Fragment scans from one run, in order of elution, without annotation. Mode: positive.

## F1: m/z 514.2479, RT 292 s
Mass,Abundance
226.118,15
225.115,100
224.108,6
184.088,20
183.104,22

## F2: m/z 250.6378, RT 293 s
Mass,Abundance
218.080,5
214.121,7
212.139,3
211.134,13
198.125,12
197.120,100
196.113,5
195.107,4
183.104,6
182.096,5
141.068,4
106.073,4
105.071,8
98.057,5

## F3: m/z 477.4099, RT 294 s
Mass,Abundance
477.409,71
475.282,19
460.397,17
459.398,77
442.394,47
441.391,100
183.104,19
173.133,15
171.118,18
166.087,14
161.131,19
147.113,17
139.051,17
137.047,20

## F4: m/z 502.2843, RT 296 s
Mass,Abundance
502.284,33
212.140,11
212.101,16
211.135,50
211.099,100
210.093,4
198.122,9
197.120,60
196.113,6
184.088,7
183.104,8

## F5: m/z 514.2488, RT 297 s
Mass,Abundance
226.118,16
225.115,100
224.109,5
184.088,19

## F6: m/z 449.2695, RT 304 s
Mass,Abundance
449.268,100
447.354,26
432.269,17
431.259,38
309.258,17
293.213,29
181.105,16
145.099,18
139.052,74
137.047,73
133.103,17
121.102,16
107.085,23
105.071,19

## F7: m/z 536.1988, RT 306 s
Mass,Abundance
264.063,7
263.061,40
184.107,13
183.104,100
182.095,7

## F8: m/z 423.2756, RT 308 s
Mass,Abundance
421.260,27
405.264,74
211.136,35
173.118,37
171.115,27
157.106,33
151.116,41
147.115,46
145.105,31
139.112,57
130.087,100
129.104,74
107.086,27
84.082,39

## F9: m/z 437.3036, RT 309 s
Mass,Abundance
437.301,100
419.293,18
378.211,9
376.242,6
353.204,7
304.238,7
293.213,7
275.197,9
224.165,6
197.134,7
173.138,6
158.094,8
141.067,41
123.056,57

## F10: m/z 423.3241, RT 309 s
Mass,Abundance
423.322,93
389.268,100
371.262,34
355.264,22
353.248,59
335.238,23
175.110,22
163.078,25
149.097,24
147.118,51
145.104,26
130.089,28
129.102,38
84.082,25

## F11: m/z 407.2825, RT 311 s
Mass,Abundance
390.268,52
389.272,93
353.247,100
335.231,63
252.188,45
213.167,50
211.148,51
203.185,69
197.118,66
179.108,46
129.103,48
119.089,45
107.087,44
105.071,76

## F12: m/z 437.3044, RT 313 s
Mass,Abundance
435.282,17
340.233,21
339.231,34
277.199,20
276.196,100
275.211,24
274.086,25
267.209,72
258.184,17
204.175,57
197.122,15
139.051,24
121.100,15
120.082,33

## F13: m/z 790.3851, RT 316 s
Mass,Abundance
410.166,7
409.165,55
403.247,4
401.231,5
388.185,26
387.182,100
281.102,5
268.127,7
267.124,40
147.066,16
129.056,10
121.065,44
106.074,6
105.071,79

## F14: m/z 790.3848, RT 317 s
Mass,Abundance
410.167,21
409.163,100
403.248,7
401.230,10
388.186,17
387.181,66
268.130,5
267.123,29
147.067,13
129.055,18
122.070,5
121.065,32
106.075,6
105.071,70

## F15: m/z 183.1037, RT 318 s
Mass,Abundance
183.104,100
181.087,64
180.077,10
169.077,6
168.078,28
167.079,22
166.077,75
165.069,11
142.074,8
140.051,6
117.951,7
116.060,10
115.054,10
98.978,5

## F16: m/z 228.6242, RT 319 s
Mass,Abundance
200.076,8
199.074,24
184.108,26
183.103,100
182.096,12
181.086,10
174.057,7
168.081,6
167.082,7
166.077,38
165.075,7
163.064,6
156.046,5
129.035,4

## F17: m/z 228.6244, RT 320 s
Mass,Abundance
225.082,5
199.073,14
195.093,6
184.106,21
183.103,100
183.067,6
182.091,6
181.085,12
174.048,8
173.111,8
167.026,10
166.076,25
156.042,7
128.048,12

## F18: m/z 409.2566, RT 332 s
Mass,Abundance
409.256,100
371.211,24
358.280,12
357.276,38
353.201,31
261.184,11
229.193,11
207.140,12
203.176,13
187.152,14
175.151,10
161.132,15
159.118,10
135.118,11

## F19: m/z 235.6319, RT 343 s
Mass,Abundance
198.123,13
197.119,38
185.112,5
184.107,28
183.103,100
182.096,16
181.089,13
174.058,4
166.073,6
163.065,4
162.057,4
155.085,6
147.051,3
118.066,3

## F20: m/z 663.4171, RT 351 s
Mass,Abundance
387.206,48
371.212,23
370.198,17
369.196,100
353.192,25
352.219,12
352.188,27
351.246,32
351.185,53
336.225,13
335.216,42
303.111,15
287.116,28
285.101,17

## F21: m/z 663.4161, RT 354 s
Mass,Abundance
663.414,22
388.207,7
387.205,36
370.199,18
369.195,100
351.187,35
335.219,17
303.114,8
287.116,23
273.099,12
269.106,17
247.085,20
231.091,9
229.077,8

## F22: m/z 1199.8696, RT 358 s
Mass,Abundance
808.579,10
807.576,20
434.297,6
433.294,26
417.289,4
416.286,25
415.283,100
413.267,8

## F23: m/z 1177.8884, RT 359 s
Mass,Abundance
786.598,6
785.594,14
376.293,4
375.290,16
359.286,3
358.282,25
357.280,100
339.269,5

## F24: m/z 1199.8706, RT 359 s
Mass,Abundance
808.579,9
807.576,18
434.298,6
433.293,25
417.289,3
416.286,24
415.283,100
413.267,8

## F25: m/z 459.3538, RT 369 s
Mass,Abundance
442.332,60
367.298,37
233.153,43
203.179,32
187.147,56
182.083,49
175.147,50
166.085,49
165.054,73
161.132,68
145.101,36
136.076,100
130.088,40
120.081,91

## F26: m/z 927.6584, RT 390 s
Mass,Abundance
632.427,7
631.424,14
614.413,7
613.414,17
596.405,14
595.403,34
372.211,4
371.209,15
354.203,19
353.200,100
336.194,11
335.189,71
317.178,16

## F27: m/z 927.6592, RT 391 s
Mass,Abundance
632.426,4
631.423,11
614.417,6
613.414,15
596.404,9
595.402,25
371.210,16
354.202,23
353.200,100
336.193,12
335.189,69
317.178,12

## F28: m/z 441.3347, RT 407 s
Mass,Abundance
203.180,20
201.165,16
189.165,15
187.149,30
179.144,17
175.146,17
173.132,15
166.086,23
161.129,14
159.120,13
151.112,17
149.134,14
120.081,100
107.084,13

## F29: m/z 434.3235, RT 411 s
Mass,Abundance
434.321,100
432.328,9
432.264,10
417.321,9
321.239,28
302.239,11
281.142,9
273.218,10
183.124,8
175.114,12
163.147,10
147.117,12
140.069,23
109.103,14

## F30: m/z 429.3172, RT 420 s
Mass,Abundance
429.316,100
427.334,9
324.324,5
216.183,4
166.085,10
161.134,5
159.116,5
149.119,3
147.117,3
146.103,4
137.131,5
120.080,28
115.034,6
103.055,4

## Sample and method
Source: Mus musculus
Acquired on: impact
Run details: extract: methanol-water (1:1); health: healthy; material: caecum tissue; method: C18 RP-UHPLC, Bruker Maxis Impact, positive ESI
Dataset: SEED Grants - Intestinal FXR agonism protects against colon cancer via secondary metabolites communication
